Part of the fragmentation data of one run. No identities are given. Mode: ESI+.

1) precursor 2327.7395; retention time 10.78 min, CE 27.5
m/z	161.7966	164.2778	166.1408	184.0738	389.1877	482.7996	625.8403	708.4735
RA	4104	4382	4695	10000	6279	6665	7607	6357

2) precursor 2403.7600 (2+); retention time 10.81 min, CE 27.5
m/z	577.5214	599.5038	600.5068	627.5384	649.5195	650.5198	723.4978	724.5013	749.5194	773.5121	774.5126	782.5698	783.5742	808.5859	832.5862	833.5906	834.5938	1592.1353
RA	838	3079	831	654	9756	3813	2559	1202	679	6670	2688	5288	2212	834	10000	4238	607	627

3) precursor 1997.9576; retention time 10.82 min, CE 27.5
m/z	146.9821	184.0739	198.0888	577.5199	599.5029	600.5109	622.1446	649.5195	650.5197	723.4993	724.5020	773.5107	774.5159	782.5682	783.5692	832.5878	833.5715	1595.1024
RA	3989	2844	1415	1203	3320	1003	623	10000	2759	1851	955	4084	912	1853	807	3752	865	769

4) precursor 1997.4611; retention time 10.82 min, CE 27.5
m/z	146.9818	184.0737	198.0895	294.5135	326.3759	577.5207	596.5302	599.5034	649.5191	650.5263	687.8788	723.4965	773.5133	774.5190	782.5687	832.5923	877.7997	965.4802
RA	3682	3379	2029	861	920	2061	974	3335	10000	1720	958	2527	4326	1324	2727	3716	1126	1146

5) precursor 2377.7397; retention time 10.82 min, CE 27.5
m/z	184.0744	196.6474	198.0892	292.8222	402.1668	450.5716	475.7856	510.4267	599.5034	649.5212	773.5204	832.5938
RA	10000	1560	1841	1785	1832	1970	2291	2299	3428	7095	2798	2900

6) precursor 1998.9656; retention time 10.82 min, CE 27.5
m/z	146.9825	184.0739	198.0889	577.5205	599.5021	600.5066	625.5198	649.5187	650.5223	723.4885	724.5091	773.5140	774.5125	782.5746	783.5714	808.5845	832.5812	833.5893
RA	4292	7056	1536	939	3269	1335	1633	10000	4263	2413	1316	4109	2446	2290	1240	1355	3628	1510

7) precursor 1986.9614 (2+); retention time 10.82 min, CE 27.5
m/z	599.5004	600.4999	649.5197	650.5226	723.4930	760.5958	773.5133	774.5077	782.5744	783.5756	808.5838	810.6038	832.5880	833.5906	1899.9426	2260.4211	2288.5820	3408.3430
RA	5015	1677	8320	3643	2737	1837	6880	2424	6792	2971	1459	3728	10000	3586	1399	1453	1525	1740

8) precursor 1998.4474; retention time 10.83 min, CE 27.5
m/z	146.9823	184.0738	198.0896	467.2562	577.5258	599.5038	600.5110	625.5190	649.5196	650.5239	651.5280	723.4993	773.5115	774.5244	782.5724	783.5800	832.5851	833.5945
RA	4756	4114	1562	814	1589	4399	1479	978	10000	4817	793	1920	4309	2207	2874	1261	4231	1188

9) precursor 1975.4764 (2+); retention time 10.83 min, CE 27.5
m/z	468.7509	649.5195	760.5875	782.5759	783.5825	810.6064	814.2898	828.1570	832.5894	1100.3829	1565.4802
RA	2639	6406	8198	5151	3750	10000	3484	3926	5024	3701	4382

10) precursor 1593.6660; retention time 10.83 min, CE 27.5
m/z	146.9822	184.0740	198.0893	577.5225	578.5292	599.5025	600.5051	628.5443	649.5192	650.5212	723.4992	724.5002	773.5144	774.5173	782.5783	783.5768	832.5922	833.5898
RA	7837	10000	1313	1984	1495	4324	3665	660	8975	6387	2554	1853	2917	2306	1840	2225	1769	1411

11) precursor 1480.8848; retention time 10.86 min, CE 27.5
m/z	126.0558	138.0558	186.0768	192.8121	204.0869	262.2530	264.2689	290.0865	849.7503	912.8318	1176.6758
RA	3401	2766	5630	2026	10000	3025	4209	2795	2421	2244	2365

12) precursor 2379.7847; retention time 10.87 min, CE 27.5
m/z	184.0737	220.3293	220.9702	269.1621	305.5988	423.1283	599.5038	649.5138	1224.1278	1478.2496	1540.7296	1772.9969	1823.3420	2062.5630	2178.5925
RA	10000	690	834	891	789	1030	1046	2554	1177	1256	1263	1313	1396	1470	1176

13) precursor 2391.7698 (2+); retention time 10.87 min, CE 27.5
m/z	337.9660	456.9460	522.5056	599.5034	649.5194	650.5176	749.5150	757.8973	773.5150	782.5690	808.5681	832.5829	833.5986	1631.0118	2486.0183	4035.8328	4680.2666
RA	2467	2788	3088	3228	9644	5757	3606	3386	8037	9277	2861	10000	7759	3604	4141	4375	4771

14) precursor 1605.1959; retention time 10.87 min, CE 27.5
m/z	146.9817	184.0739	185.0770	649.5201
RA	445	10000	690	624

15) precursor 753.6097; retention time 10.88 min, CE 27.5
m/z	91.9502	184.0740
RA	641	10000

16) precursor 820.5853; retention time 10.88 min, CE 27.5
m/z	86.0966	184.0740
RA	430	10000

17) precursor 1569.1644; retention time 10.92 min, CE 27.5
m/z	184.0738	1305.9443	1457.8259
RA	10000	400	478

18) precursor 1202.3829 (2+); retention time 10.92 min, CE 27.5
m/z	164.7915	171.9306	184.0741	507.8674	507.9309	528.2696	649.5175	650.5261	710.4614	736.2365	869.2376	2271.2559
RA	1272	1246	10000	2300	2269	1687	2556	2627	2368	1801	2197	2512

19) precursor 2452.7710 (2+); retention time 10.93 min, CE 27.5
m/z	627.5350	649.5189	650.5220	773.5117	774.5162	832.5855	833.5896	1642.1865	1643.1622
RA	703	8916	1775	6001	1486	10000	2264	990	402

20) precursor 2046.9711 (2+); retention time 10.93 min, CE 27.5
m/z	627.5372	649.5189	650.5223	773.5117	774.5156	832.5854	833.5889	1642.1799
RA	786	10000	2542	6665	1962	8506	2573	463

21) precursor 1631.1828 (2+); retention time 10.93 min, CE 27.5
m/z	341.3061	506.3621	526.3316	625.5216	627.5369	649.5190	650.5215	651.5270	773.5117	774.5143	809.5886	810.6022	811.6037	832.5848	833.5877	834.5917	1621.1926
RA	505	477	973	496	876	10000	4519	754	5542	2729	430	2725	1165	6401	3682	732	432

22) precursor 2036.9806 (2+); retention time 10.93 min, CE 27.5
m/z	625.5151	626.5236	627.5369	649.5188	650.5223	651.5262	749.5120	773.5113	774.5137	775.5130	808.5847	809.5880	810.6006	811.6025	824.6166	832.5851	833.5883	834.5934
RA	820	449	757	10000	4033	573	811	6411	2922	576	1036	688	1964	582	488	9756	4438	905

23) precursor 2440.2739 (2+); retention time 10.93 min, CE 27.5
m/z	625.5179	627.5350	649.5192	650.5228	651.5291	749.5082	750.5177	773.5118	774.5175	808.5859	809.5878	810.6067	824.6223	832.5854	833.5883	834.5954	1642.1747	1643.1768
RA	1026	857	8633	3042	634	657	554	5952	2484	1636	797	697	432	10000	4719	710	955	653

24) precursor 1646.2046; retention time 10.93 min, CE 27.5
m/z	146.9826	184.0740	649.5130	650.5239	651.5265
RA	410	10000	618	912	759

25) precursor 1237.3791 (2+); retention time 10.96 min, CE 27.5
m/z	341.3057	627.5354	649.5188	650.5220	773.5115	774.5139	832.5850	833.5880
RA	471	892	10000	2539	4463	1094	4534	1302

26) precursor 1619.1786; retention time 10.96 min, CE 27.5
m/z	146.9821	184.0739	198.0897	625.5175	626.5240	649.5182	650.5222	651.5253	749.5139	773.5109	774.5120	808.5893	809.5937	832.5784	833.5934
RA	2690	10000	618	1432	654	4092	2435	480	600	1196	850	511	457	693	678

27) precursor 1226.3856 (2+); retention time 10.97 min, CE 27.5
m/z	184.0738	625.5179	626.5249	627.5330	649.5184	650.5220	651.5286	749.5139	750.5123	773.5096	774.5193	775.5217	808.5881	809.5913	810.6029	832.5834	833.5863	834.5972
RA	5459	2681	1197	807	10000	4868	817	1715	721	5156	2664	565	1697	970	740	4731	2852	676

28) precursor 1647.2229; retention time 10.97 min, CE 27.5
m/z	184.0739	185.0775	649.5180
RA	10000	571	496

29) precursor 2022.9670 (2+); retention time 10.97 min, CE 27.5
m/z	599.5002	627.5372	649.5192	650.5217	723.4940	773.5114	774.5150	782.5696	783.5764	824.6273	832.5847	833.5897	834.5955	1642.1852
RA	1367	589	10000	2827	1333	6592	2008	2012	712	419	8701	2878	522	578

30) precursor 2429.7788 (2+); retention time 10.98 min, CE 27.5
m/z	570.9877	599.4976	625.5215	649.5176	650.5214	651.5302	749.5089	773.5118	774.5140	775.5240	782.5728	783.5774	808.5862	832.5858	833.5889	834.5905	1643.1782	2677.4529
RA	611	714	1005	9585	4968	1257	822	6953	3481	881	1921	1205	889	10000	5801	1815	911	773

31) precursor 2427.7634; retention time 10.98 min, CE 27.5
m/z	184.0739	198.0900	204.0697	263.8765	275.7537	306.5043	472.9292	568.2601	599.5075	649.5175	650.5215	773.5126	774.5154	782.5801	832.5851	833.5894	2367.0728
RA	1761	1104	429	431	427	475	469	640	779	10000	2373	4387	801	687	5015	828	757

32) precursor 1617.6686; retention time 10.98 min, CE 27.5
m/z	146.9822	184.0735	198.0894	341.3058	577.5216	599.5023	625.5163	627.5372	649.5187	650.5236	651.5248	723.5002	773.5127	774.5151	782.5677	832.5852	833.5897
RA	3916	1002	787	572	735	1719	526	627	10000	1691	408	497	3806	913	989	3821	801

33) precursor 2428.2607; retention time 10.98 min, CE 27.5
m/z	184.0734	198.0897	341.3073	507.8202	599.5018	627.5374	649.5185	650.5217	651.5295	773.5122	774.5164	782.5685	832.5822	833.5903	1157.6228	1179.6005	1428.7368	1600.7517
RA	1198	1163	557	911	746	696	10000	2888	547	4487	1212	586	4214	1730	523	505	578	671

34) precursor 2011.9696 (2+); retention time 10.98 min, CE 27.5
m/z	599.5038	625.5175	649.5194	650.5225	723.5012	749.5062	773.5123	774.5078	782.5721	808.5897	810.6020	832.5881	833.5895	834.6035	1601.3275	2487.6526	2771.5486	3144.0981
RA	1676	1043	10000	5088	1362	1243	7710	3174	2632	1051	1953	9419	5796	1174	1016	1102	992	1010

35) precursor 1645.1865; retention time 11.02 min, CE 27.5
m/z	146.9823	184.0738	341.3060	627.5372	629.5452	649.5187	650.5216	650.6297	651.5274	652.5352	773.5136	774.5112	775.5225	776.5316	832.5800	833.5853	834.5986	835.6064
RA	5264	7432	820	693	947	8306	10000	661	5859	1803	2273	3071	2489	1100	1561	2201	1570	715

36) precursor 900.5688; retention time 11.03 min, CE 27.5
m/z	86.0966	91.9538	146.9822	341.3050	627.5372	649.5190	773.5104	832.5833
RA	3137	1190	5571	732	959	10000	3027	1990

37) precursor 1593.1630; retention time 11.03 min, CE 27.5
m/z	146.9823	184.0737	198.0896	577.5226	578.5294	599.5060	600.5037	625.5200	649.5180	650.5184	723.4910	724.5128	749.5093	773.5075	774.5184	782.5758	832.5880	833.5905
RA	10000	6470	1342	1964	1167	5503	2080	1871	9316	4062	3787	1627	1453	4634	2306	2389	1786	2734

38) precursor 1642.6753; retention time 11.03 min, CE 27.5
m/z	146.9822	341.3066	627.5375	649.5185	650.5207	773.5109	832.5850
RA	1833	497	895	10000	865	3552	2520

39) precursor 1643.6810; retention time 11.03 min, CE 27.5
m/z	146.9822	198.0896	341.3055	489.2413	627.5379	628.5427	649.5182	650.5218	651.5251	773.5112	774.5158	832.5859	833.5886
RA	3381	676	758	430	713	569	10000	7393	523	3486	2708	2457	2130

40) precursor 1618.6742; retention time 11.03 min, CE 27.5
m/z	146.9822	184.0739	198.0895	341.3055	603.5364	625.5182	626.5200	627.5350	649.5183	650.5217	749.5121	773.5106	774.5143	808.5852	832.5851
RA	5171	554	846	449	1710	6294	493	800	10000	1029	3408	3391	413	2754	2795

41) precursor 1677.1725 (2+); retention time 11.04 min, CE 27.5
m/z	244.2377	511.3537	626.5332	649.5245	773.5159	774.5289	786.6052	787.6096	788.6197	832.5794	1261.2651	1497.3650
RA	2334	2419	3557	6465	7817	3025	9858	10000	5029	5918	3433	3574

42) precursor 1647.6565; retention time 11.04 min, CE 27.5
m/z	125.0003	146.9823	184.0739	185.0771	603.5377	625.5215	626.5246	649.5209	650.5186
RA	488	1093	10000	452	427	793	490	530	445

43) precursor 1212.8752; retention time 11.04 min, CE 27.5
m/z	86.0967	91.9517	111.9231	132.8249	146.9820	372.8764	458.9437	625.5148	627.1395	645.6136	649.5164	731.8386	749.5117	808.5805
RA	6035	6030	1993	1971	10000	2209	2148	7153	2097	2343	8433	2279	3872	2852

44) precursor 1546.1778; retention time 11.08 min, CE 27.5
m/z	184.0739
RA	10000

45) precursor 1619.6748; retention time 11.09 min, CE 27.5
m/z	146.9822	184.0739	198.0888	603.5403	625.5157	626.5190	628.5397	649.5193	650.5253	749.5098	750.5181	773.5133	774.5168	808.5891	809.5927	832.5949	833.5903	1138.3298
RA	8833	7759	1225	1945	7627	5679	1332	10000	8335	3601	2852	5029	3308	2993	3298	2888	2827	1254

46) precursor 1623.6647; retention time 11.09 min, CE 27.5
m/z	184.0739	185.0777
RA	10000	757

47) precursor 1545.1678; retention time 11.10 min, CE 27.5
m/z	184.0739	185.0769	737.5346	1432.8964
RA	10000	576	675	632

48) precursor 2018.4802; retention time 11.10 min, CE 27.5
m/z	184.0740	185.0772	625.5220	749.5123	786.6090	1078.3787
RA	10000	583	541	426	1015	441

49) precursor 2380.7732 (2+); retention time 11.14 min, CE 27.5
m/z	603.5356	625.5185	626.5224	749.5118	750.5154	800.6206	808.5852	809.5886	1594.1781
RA	1256	6177	1257	5562	1174	412	10000	2222	1111

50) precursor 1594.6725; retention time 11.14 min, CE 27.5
m/z	146.9822	184.0740	198.0894	465.2392	603.5366	625.5186	626.5224	749.5117	750.5142	808.5851	809.5875
RA	4915	496	638	472	2708	10000	1006	5396	508	4988	623

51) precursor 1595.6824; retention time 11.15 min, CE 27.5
m/z	146.9822	184.0739	198.0894	465.2401	603.5359	604.5393	625.5184	626.5220	627.5263	749.5116	750.5144	808.5853	809.5884	810.5955
RA	7422	9385	1082	482	2529	2034	10000	7207	616	4785	3706	3940	3669	610

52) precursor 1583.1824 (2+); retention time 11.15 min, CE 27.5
m/z	502.3321	506.3647	603.5342	625.5199	626.5253	749.5107	750.5213	786.6013	787.6069	808.5847	808.7348	809.5900	1190.3894	1572.2094
RA	1421	531	2098	8218	1022	7432	703	4177	786	10000	445	1343	411	870

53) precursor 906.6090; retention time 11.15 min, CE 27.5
m/z	90.0174	91.9487	91.9553	238.2803	442.7177	507.7112	507.7812	684.4624	738.1877	794.9034
RA	1650	10000	6392	1984	1938	2629	3413	2028	2477	2113

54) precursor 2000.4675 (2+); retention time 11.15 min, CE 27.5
m/z	603.5344	604.5424	625.5195	626.5238	649.5197	650.5271	749.5121	750.5153	751.5120	773.5154	774.5149	808.5848	809.5884	810.5914	832.5861	833.5916	834.6087	2280.8042
RA	1508	524	6992	2212	2634	864	5669	2081	509	1466	476	10000	3655	757	1770	673	509	421

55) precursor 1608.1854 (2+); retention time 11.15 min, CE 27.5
m/z	603.5446	611.3867	625.5178	626.5234	649.5212	651.5335	669.0352	749.5141	750.5178	808.5862	809.5949	832.5848	1036.5726	1610.7936	1666.2898	2694.5291
RA	1652	1814	10000	6030	2468	2152	1967	5601	4485	7466	4697	1862	2126	2517	2279	2416

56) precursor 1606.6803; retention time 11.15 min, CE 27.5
m/z	146.9816	184.0738	198.0878	211.9844	424.9077	460.1404	492.1078	603.5336	625.5150	626.5241	649.5223	650.5215	683.5970	690.4023	749.5102	808.5901	832.5878	1121.7140
RA	3950	10000	1210	971	1229	1118	1169	1610	6514	1857	3279	1414	1268	1204	4087	3035	1382	1385

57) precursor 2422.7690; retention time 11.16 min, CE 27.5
m/z	184.0740	194.1763	222.9622	294.1957	465.2480	625.5171	749.5137	808.5879	809.5916	1309.1960	2151.3679
RA	10000	1094	943	1072	1208	5034	3784	4299	1718	1874	1780

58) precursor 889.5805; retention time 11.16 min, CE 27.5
m/z	76.0292	91.9493	142.1187	157.8839	184.0736	341.3814
RA	3354	10000	4238	4448	4651	4102

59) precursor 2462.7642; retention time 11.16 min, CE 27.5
m/z	182.3494	184.0739	193.5204	249.4973	269.1267	303.5768	553.7108	743.0043	1442.3174
RA	477	10000	455	461	535	493	634	822	826

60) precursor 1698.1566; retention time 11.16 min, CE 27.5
m/z	119.3197	122.3174	137.9820	146.9818	153.8256	167.2158	169.9326	186.6344	224.6283	308.0138	365.9680	625.5210	723.3354	724.6782	749.5034	1111.3787	1117.1700	1598.2155
RA	2023	1943	2246	6318	2286	3142	2603	3398	2949	3142	3252	10000	3765	4258	4502	4451	3933	5513

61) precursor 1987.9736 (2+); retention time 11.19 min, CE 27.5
m/z	603.5366	625.5184	626.5222	749.5115	750.5141	808.5848	809.5881	1594.1821	1595.1675
RA	1388	6968	1565	5747	1510	10000	2961	703	442

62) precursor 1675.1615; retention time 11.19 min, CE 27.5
m/z	184.0739	786.6041
RA	10000	421

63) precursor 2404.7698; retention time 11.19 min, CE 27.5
m/z	184.0738	198.0893	296.5505	372.0753	413.6052	502.3347	603.5419	625.5172	626.5269	749.5118	750.5157	808.5864	809.5922	865.1722	2086.1367	2161.9802
RA	1783	1198	720	823	784	1031	1691	10000	1517	5264	1189	7822	2686	1063	1503	1174

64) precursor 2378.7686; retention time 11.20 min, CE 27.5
m/z	184.0738	198.0895	502.3299	503.3351	506.3627	507.3728	603.5355	625.5183	749.5096	786.6063	805.5785	806.0812	808.5858	809.5877	824.5535	1109.8297	1198.8787	1199.3784
RA	10000	3062	3777	1012	3022	963	2224	3264	2869	1229	1129	1573	4272	875	1144	859	1791	1711

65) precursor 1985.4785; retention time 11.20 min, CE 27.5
m/z	184.0741	198.0894	502.3311	503.3353	506.3637	507.3682	603.5357	663.9398	805.5840	806.0827	824.5533	825.5496	1104.7931	1108.8334	1109.8198	1198.3606	1198.8772	1199.3844
RA	5620	5190	10000	2351	8330	1842	2651	1681	2167	3230	1818	1595	1477	1643	1576	2607	3015	2142

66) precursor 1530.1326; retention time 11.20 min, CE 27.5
m/z	184.0741
RA	10000

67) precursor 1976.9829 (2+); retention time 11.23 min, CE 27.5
m/z	502.3302	603.5363	625.5184	626.5218	749.5112	750.5150	786.6027	787.6061	800.6213	808.5848	809.5875	810.5929	1572.1920	1573.1978	1594.1777	1595.1802
RA	417	1228	6118	1844	5215	1719	3774	1261	677	10000	3374	565	685	555	717	684

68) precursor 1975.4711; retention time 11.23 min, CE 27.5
m/z	146.9822	184.0739	198.0886	452.8745	456.7593	465.2449	599.4927	603.5403	625.5203	626.5250	749.5154	750.5219	786.6049	808.5845	809.5829
RA	3105	10000	815	477	421	556	543	1292	6362	1884	3496	1155	793	4753	1131

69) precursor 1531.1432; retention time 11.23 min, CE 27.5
m/z	184.0739	185.0775	600.8700
RA	10000	490	412

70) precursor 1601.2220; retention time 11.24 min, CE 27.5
m/z	124.9998	184.0739	185.0772	186.0786	198.0901	502.3305	503.3360	506.3606
RA	446	10000	1288	464	974	1991	847	976

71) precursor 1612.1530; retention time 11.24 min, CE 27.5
m/z	114.9785	162.9555	184.0740	198.0900	502.3301	509.6294	560.5544
RA	914	1741	10000	1851	3523	2032	2175

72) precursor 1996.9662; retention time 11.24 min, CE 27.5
m/z	146.9820	155.9514	162.9566	169.9425	184.0737	205.5212	424.4153	485.6485	625.5211	626.5224	808.5914	1916.4014
RA	2578	1797	3367	1880	10000	1714	2198	2307	7466	3291	3560	3281

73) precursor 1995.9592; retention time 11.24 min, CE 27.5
m/z	146.9819	162.9562	184.0739	198.0884	206.8203	216.8591	257.0312	265.6511	290.4323	319.4622	388.1271	507.6909	507.7568	625.5218	749.5063	765.4823	808.5825	1601.4575
RA	3521	1340	10000	1617	1736	1462	1665	1509	1482	1809	2054	2167	3389	5225	3701	2496	3970	3372

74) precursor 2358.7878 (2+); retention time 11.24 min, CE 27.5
m/z	786.6030	787.6080	800.6229	808.5911	1572.1965	1573.1951
RA	10000	2386	625	653	3127	1472

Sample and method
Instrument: Thermo Q Exactive Orbitrap
This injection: run type: pooled QC; chromatography: Reversed phase; Thermo Acclaim C30 (150 x 2.1mm,3um); material: Blood (plasma)
Data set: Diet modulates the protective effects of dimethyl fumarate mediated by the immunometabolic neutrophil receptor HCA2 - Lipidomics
